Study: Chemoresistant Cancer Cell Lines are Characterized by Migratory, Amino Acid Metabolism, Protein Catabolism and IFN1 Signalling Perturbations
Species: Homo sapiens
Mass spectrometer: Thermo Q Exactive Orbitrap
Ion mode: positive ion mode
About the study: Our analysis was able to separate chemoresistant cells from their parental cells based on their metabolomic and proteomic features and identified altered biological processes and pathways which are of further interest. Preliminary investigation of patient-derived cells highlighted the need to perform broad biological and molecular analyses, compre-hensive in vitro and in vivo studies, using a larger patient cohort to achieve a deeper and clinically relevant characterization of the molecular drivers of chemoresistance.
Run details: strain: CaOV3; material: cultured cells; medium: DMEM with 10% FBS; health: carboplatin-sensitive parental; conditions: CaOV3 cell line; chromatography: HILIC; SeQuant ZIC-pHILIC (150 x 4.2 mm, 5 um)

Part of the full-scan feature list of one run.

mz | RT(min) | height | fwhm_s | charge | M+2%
474.8361 | 15.27 | 1.1e6 | 8 | - | -
458.7172 | 15.27 | 1.0e6 | 11 | - | -
410.7331 | 15.27 | 9.6e5 | 9 | - | -
563.7549 | 15.28 | 3.0e6 | 7 | - | -
354.7719 | 15.28 | 2.8e6 | 13 | - | -
298.8104 | 15.28 | 2.5e6 | 9 | - | -
503.7996 | 15.28 | 2.3e6 | 8 | - | -
340.8029 | 15.28 | 2.1e6 | 12 | - | -
546.6147 | 15.28 | 1.8e6 | 30 | - | -
456.7204 | 15.28 | 1.8e6 | 9 | - | -
606.5693 | 15.28 | 1.7e6 | 5 | - | -
148.1333 | 15.28 | 1.6e6 | 6 | - | -
621.7126 | 15.28 | 1.6e6 | 8 | - | -
356.7690 | 15.28 | 1.4e6 | 13 | - | -
333.9177 | 15.28 | 1.4e6 | 9 | - | -
608.5670 | 15.28 | 1.3e6 | 5 | - | -
414.7273 | 15.28 | 1.3e6 | 11 | - | -
567.7487 | 15.28 | 1.2e6 | 7 | - | -
509.7905 | 15.28 | 1.0e6 | 5 | - | -
228.0221 | 15.28 | 1.0e6 | 11 | - | -
681.6673 | 15.28 | 9.7e5 | 8 | - | -
540.7027 | 15.28 | 9.6e5 | 7 | - | -
552.6056 | 15.28 | 9.5e5 | 31 | - | -
490.6527 | 15.30 | 5.7e6 | 28 | - | -
105.1043 | 15.30 | 4.8e6 | 5 | - | -
428.6997 | 15.30 | 4.5e6 | 28 | - | -
488.6557 | 15.30 | 4.4e6 | 30 | - | -
492.6498 | 15.30 | 3.5e6 | 28 | - | -
105.0426 | 15.30 | 3.5e6 | 66 | - | -
548.6111 | 15.30 | 2.8e6 | 6 | - | -
486.6585 | 15.30 | 2.1e6 | 29 | - | -
782.4421 | 15.30 | 2.0e6 | 6 | - | -
780.4432 | 15.30 | 1.7e6 | 5 | - | -
206.0401 | 15.30 | 1.7e6 | 7 | - | -
784.4382 | 15.30 | 1.7e6 | 28 | - | -
494.6470 | 15.30 | 1.5e6 | 30 | - | -
604.5726 | 15.30 | 1.2e6 | 8 | - | -
120.1019 | 15.30 | 1.2e6 | 5 | - | -
378.7289 | 15.30 | 1.1e6 | 28 | - | -
773.4916 | 15.30 | 1.1e6 | 26 | - | -
